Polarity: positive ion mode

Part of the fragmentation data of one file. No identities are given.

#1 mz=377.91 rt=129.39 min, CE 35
Peak m/z            RelativeIntensity %
321.99              100
333.99              85
360.07              33
332.98              29
265.66              28
305.95              24
318.16              23
301.80              18
378.04              18
354.82              17
288.92              16
304.93              16
289.94              16
359.16              15
288.04              14
318.97              14
337.06              13
320.19              12
353.98              12
334.93              12
245.93              12
349.83              11
261.03              11
374.56              11
314.04              10
350.87              10
247.92              10
246.93              10

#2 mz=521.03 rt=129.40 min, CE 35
Peak m/z            RelativeIntensity %
503.89              100
299.81              59
298.95              49
282.12              31
281.09              28
505.08              25
300.84              13
298.32              12
283.10              9
416.23              4
479.72              4
511.49              3
449.37              2
476.49              2
414.98              2
521.14              2
502.25              2
463.35              2

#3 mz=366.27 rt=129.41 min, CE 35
Peak m/z            RelativeIntensity %
347.97              100
275.88              58
342.72              55
321.99              52
292.00              41
293.92              39
325.14              36
362.50              34
244.07              29
306.07              29
323.12              25
324.34              24
277.75              20
349.04              18
220.00              17
305.32              17
250.00              17
292.87              14
356.90              14
288.11              14
341.79              14
337.94              13
321.39              13
307.96              13
295.98              13
294.91              13
304.12              12
255.84              11

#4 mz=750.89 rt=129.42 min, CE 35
Peak m/z            RelativeIntensity %
665.67              100
485.37              52
661.45              33
475.42              31
733.27              30
738.57              25
467.29              25
468.35              25
621.96              23
508.55              21
565.30              19
353.08              18
354.24              16
741.62              15
355.37              13
734.59              12
440.30              12
457.25              11
662.55              11
566.01              11
450.37              11
423.31              10
476.34              9
669.52              9
742.48              9
325.39              9
422.15              8
370.94              8

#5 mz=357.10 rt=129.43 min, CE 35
Peak m/z            RelativeIntensity %
356.80              100
287.01              96
286.26              44
333.76              40
338.96              40
297.17              26
315.91              26
269.04              24
285.05              18
313.32              17
314.80              17
300.95              13
283.05              12
284.40              12
267.03              10
213.96              9
225.09              8
344.88              8
264.59              8
312.47              8
345.61              8
268.40              7
328.85              7
241.12              7
213.32              6
340.08              6
341.15              6
294.96              6

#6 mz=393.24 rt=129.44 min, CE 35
Peak m/z            RelativeIntensity %
337.05              100
392.87              85
375.20              80
302.90              67
148.95              54
320.88              50
351.99              49
383.90              48
369.90              47
364.82              39
318.91              34
263.07              31
349.04              30
369.25              29
316.80              27
274.96              25
322.04              24
350.21              24
333.12              24
319.81              23
281.22              22
380.88              21
289.21              21
149.93              20
350.97              20
348.02              19
260.99              19
278.48              16

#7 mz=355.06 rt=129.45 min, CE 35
Peak m/z            RelativeIntensity %
284.92              100
267.08              28
354.79              16
331.86              15
336.90              12
310.86              11
269.04              10
314.10              8
328.66              7
344.75              7
338.99              7
330.99              5
346.12              5
265.07              3
327.00              2
312.84              2
295.52              2
330.01              2

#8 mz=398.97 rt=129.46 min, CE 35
Peak m/z            RelativeIntensity %
357.19              100
380.17              95
398.97              89
338.08              88
380.85              79
323.00              62
382.85              48
374.95              47
310.99              43
320.99              42
323.99              42
358.18              40
354.13              29
339.05              29
375.96              26
355.04              24
341.89              23
374.21              22
389.84              21
280.65              21
255.10              19
384.04              19
341.07              19
356.25              18
320.23              18
335.07              17
322.12              17
327.29              17

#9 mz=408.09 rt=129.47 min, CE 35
Peak m/z            RelativeIntensity %
317.88              100
318.84              50
335.67              35
336.63              22
390.05              19
334.96              19
379.77              15
407.89              14
367.02              12
365.24              11
333.72              11
346.82              9
363.03              8
384.01              8
347.92              8
384.92              7
262.06              7
354.91              7
372.04              6
401.07              6
386.92              5
380.61              5
368.15              5
396.21              5
275.96              5
291.04              4
322.16              4
319.81              4

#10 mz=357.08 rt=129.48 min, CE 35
Peak m/z            RelativeIntensity %
286.92              100
356.79              82
316.01              45
284.95              32
339.00              32
296.87              30
268.92              27
285.71              26
339.90              23
333.78              22
346.99              16
267.02              15
328.94              12
270.91              11
300.84              10
241.02              9
283.24              9
314.57              9
343.33              9
315.34              9
298.32              9
249.09              8
340.94              8
345.08              8
351.09              8
301.88              7
313.13              7
213.99              7

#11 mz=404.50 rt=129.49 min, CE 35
Peak m/z            RelativeIntensity %
385.94              100
380.57              88
275.96              73
343.95              69
247.88              67
332.00              65
362.86              65
314.19              37
331.29              36
361.75              35
387.02              30
327.85              30
314.91              30
329.87              27
361.12              27
270.14              25
273.99              23
376.00              22
395.10              21
288.20              20
316.23              20
332.97              20
230.06              19
381.85              18
360.06              18
404.79              17
359.14              17
391.84              17

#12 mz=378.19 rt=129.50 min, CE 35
Peak m/z            RelativeIntensity %
321.98              100
333.97              77
360.07              28
289.99              27
332.93              27
354.53              26
377.82              26
337.00              26
318.11              22
305.18              22
320.19              17
334.73              17
266.01              16
288.02              16
314.23              16
271.82              15
304.00              14
349.87              12
260.25              12
245.88              11
247.84              10
305.82              10
316.34              10
262.11              10
265.28              10
233.90              9
350.74              9
302.01              8

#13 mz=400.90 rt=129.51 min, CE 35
Peak m/z            RelativeIntensity %
340.12              100
400.93              91
376.64              88
382.30              86
383.13              76
359.04              71
359.84              53
327.11              49
341.16              39
384.69              38
328.11              37
377.65              37
386.20              37
356.02              35
329.12              34
312.38              33
310.08              33
255.91              32
326.09              32
273.14              30
289.33              29
356.64              28
391.66              27
255.04              25
324.15              25
294.20              24
344.11              22
357.37              21

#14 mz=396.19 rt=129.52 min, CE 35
Peak m/z            RelativeIntensity %
321.77              100
339.90              75
278.10              49
355.01              32
372.39              16
378.25              10
367.89              9
305.91              9
336.22              9
353.83              8
395.95              7
352.84              7
176.83              6
148.85              6
319.79              6
304.10              4
377.63              4
275.92              4
322.92              4
325.02              4
280.12              3
383.54              3
373.08              3
317.90              3
351.88              3
325.71              3
386.82              3
380.30              3

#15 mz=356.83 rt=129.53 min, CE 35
Peak m/z            RelativeIntensity %
285.88              100
286.86              72
356.91              46
284.83              42
267.96              37
296.02              33
338.02              31
314.70              30
332.76              25
249.19              25
339.12              21
269.05              20
265.08              18
267.04              17
315.82              14
333.74              14
282.08              13
345.24              13
266.10              12
297.00              11
340.06              11
270.05              10
312.51              8
288.13              8
264.03              8
284.23              7
328.05              7
240.10              7

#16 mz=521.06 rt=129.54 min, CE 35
Peak m/z            RelativeIntensity %
504.06              100
298.64              64
299.80              58
505.10              39
282.02              32
281.02              27
300.74              18
283.04              15
502.69              7
416.04              4
479.86              3
358.85              2
521.11              2

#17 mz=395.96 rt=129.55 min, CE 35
Peak m/z            RelativeIntensity %
321.90              100
277.94              73
354.10              69
339.99              55
339.29              32
354.92              21
378.12              16
372.54              13
386.56              11
336.27              10
371.39              10
276.02              9
377.10              9
148.89              9
337.48              9
367.94              9
352.22              8
305.95              6
221.86              5
395.85              5
331.54              5
352.96              5
351.17              5
333.94              5
283.05              4
291.92              4
379.05              4
333.07              4

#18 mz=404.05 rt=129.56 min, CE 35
Peak m/z            RelativeIntensity %
386.22              100
362.93              74
332.00              71
329.97              64
360.10              63
275.05              57
380.80              48
385.14              48
331.10              43
362.00              43
276.09              40
375.66              37
287.41              35
313.32              33
314.02              32
343.02              32
327.75              31
315.01              30
401.90              29
269.99              29
226.97              28
344.05              26
360.91              23
290.06              23
394.66              23
247.82              22
282.18              22
271.15              20

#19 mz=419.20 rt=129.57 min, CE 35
Peak m/z            RelativeIntensity %
395.76              100
401.18              78
344.95              49
359.08              48
329.81              41
376.32              36
418.86              35
390.75              34
348.01              33
334.57              32
402.03              30
377.49              29
289.01              29
362.51              27
304.96              27
354.82              24
374.70              23
378.21              22
409.97              21
348.83              20
274.95              18
414.52              18
343.09              18
396.72              17
300.92              17
230.94              16
400.09              16
347.19              15

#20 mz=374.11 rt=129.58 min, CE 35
Peak m/z            RelativeIntensity %
350.84              100
355.95              29
302.00              29
358.19              28
333.08              28
373.99              25
330.02              22
314.10              21
357.19              20
331.92              20
286.09              19
330.96              18
316.00              13
349.75              11
246.12              11
257.91              9
301.19              9
345.91              8
300.02              8
284.01              8
303.95              7
298.06              7
359.24              7
312.05              7
317.96              6
229.18              6
239.96              6
248.19              6

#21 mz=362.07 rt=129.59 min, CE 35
Peak m/z            RelativeIntensity %
318.11              100
319.38              70
344.10              63
301.96              61
320.97              50
317.17              48
304.03              48
361.89              48
338.94              47
289.90              47
287.96              43
333.88              42
343.44              40
245.93              27
245.16              27
320.06              24
271.86              23
336.78              21
290.95              18
204.04              17
221.86              15
335.78              15
254.10              15
273.03              15
338.12              15
288.83              14
356.63              13
200.13              12

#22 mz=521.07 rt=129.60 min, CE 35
Peak m/z            RelativeIntensity %
503.95              100
299.84              57
298.91              55
504.91              49
282.17              34
281.07              33
300.85              27
283.09              12
298.26              9
416.16              5
417.14              4
221.07              3
415.06              2
238.66              2

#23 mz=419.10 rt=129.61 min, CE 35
Peak m/z            RelativeIntensity %
418.94              100
401.13              98
330.02              85
395.60              82
357.92              76
377.91              69
346.97              60
359.08              51
376.04              43
400.16              41
374.96              37
394.49              36
355.25              35
416.40              33
391.01              33
376.83              32
298.21              29
233.90              28
360.36              25
348.13              24
330.90              21
229.26              20
344.09              19
328.85              19
270.11              19
387.73              18
383.77              17
304.34              16

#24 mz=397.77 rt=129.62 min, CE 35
Peak m/z            RelativeIntensity %
356.14              100
374.00              71
310.03              66
320.95              42
323.01              36
373.40              33
379.32              32
340.86              31
382.92              28
397.74              26
356.98              20
339.90              19
338.08              17
355.02              16
319.24              15
368.81              12
278.95              11
391.78              11
324.00              10
341.85              8
380.19              8
369.95              8
277.80              8
325.09              7
307.03              7
326.02              7
338.88              7
381.36              6

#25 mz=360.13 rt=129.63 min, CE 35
Peak m/z            RelativeIntensity %
315.98              100
336.87              85
287.91              76
285.89              65
319.04              61
244.06              58
342.17              48
299.97              46
359.75              34
318.17              27
216.09              24
303.73              23
261.84              23
317.07              20
272.17              18
284.17              14
290.11              13
289.24              13
268.10              13
241.85              13
227.96              13
270.04              12
219.04              11
248.08              11
341.38              10
302.03              10
203.71              10
351.16              9

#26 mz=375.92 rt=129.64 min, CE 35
Peak m/z            RelativeIntensity %
358.12              100
316.15              81
352.69              58
318.09              57
348.16              54
375.78              54
357.42              51
303.01              48
331.99              47
366.84              41
333.86              36
304.04              35
351.73              35
335.07              33
287.99              33
285.98              33
246.83              32
312.02              29
331.10              28
247.99              28
319.21              28
363.69              28
261.70              26
257.04              24
286.86              21
214.01              20
359.19              20
244.95              20

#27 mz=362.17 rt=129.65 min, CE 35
Peak m/z            RelativeIntensity %
343.98              100
302.06              80
317.95              70
319.75              68
289.70              53
304.23              41
321.06              38
287.97              35
338.56              33
333.81              32
319.01              22
245.97              22
316.79              21
347.17              20
306.11              20
270.12              19
291.09              19
203.90              19
336.01              19
221.95              18
248.08              17
286.02              16
171.93              15
272.10              14
298.03              14
345.19              13
353.58              12
234.02              12

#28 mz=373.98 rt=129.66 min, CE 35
Peak m/z            RelativeIntensity %
350.81              100
357.12              67
301.93              43
332.89              39
358.14              38
330.14              32
356.02              32
314.17              26
331.95              25
246.10              21
315.84              21
355.32              20
187.11              20
298.44              19
259.95              15
313.25              14
330.96              14
285.94              14
215.99              13
317.88              13
300.24              13
364.77              13
302.94              12
361.85              12
374.09              12
260.83              11
283.94              11
315.11              11

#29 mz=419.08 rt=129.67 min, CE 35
Peak m/z            RelativeIntensity %
401.36              100
358.34              99
377.84              92
400.36              83
395.89              78
375.05              75
361.05              52
375.86              51
328.75              50
330.02              43
359.11              42
330.90              41
346.14              38
373.96              37
342.02              36
403.79              33
303.89              32
148.98              32
379.54              31
418.95              31
386.28              30
347.61              26
274.05              25
416.73              25
289.98              25
344.21              24
162.98              24
345.30              24

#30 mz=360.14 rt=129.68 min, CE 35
Peak m/z            RelativeIntensity %
336.84              100
316.04              59
285.95              56
300.05              51
319.00              41
287.94              34
342.04              34
244.11              31
318.21              29
303.88              29
359.99              23
289.02              22
233.94              20
270.02              17
267.99              16
261.89              15
272.04              14
301.22              14
284.14              14
331.77              14
289.98              14
343.07              14
287.00              14
341.41              14
302.04              13
317.24              13
249.80              12
295.84              11
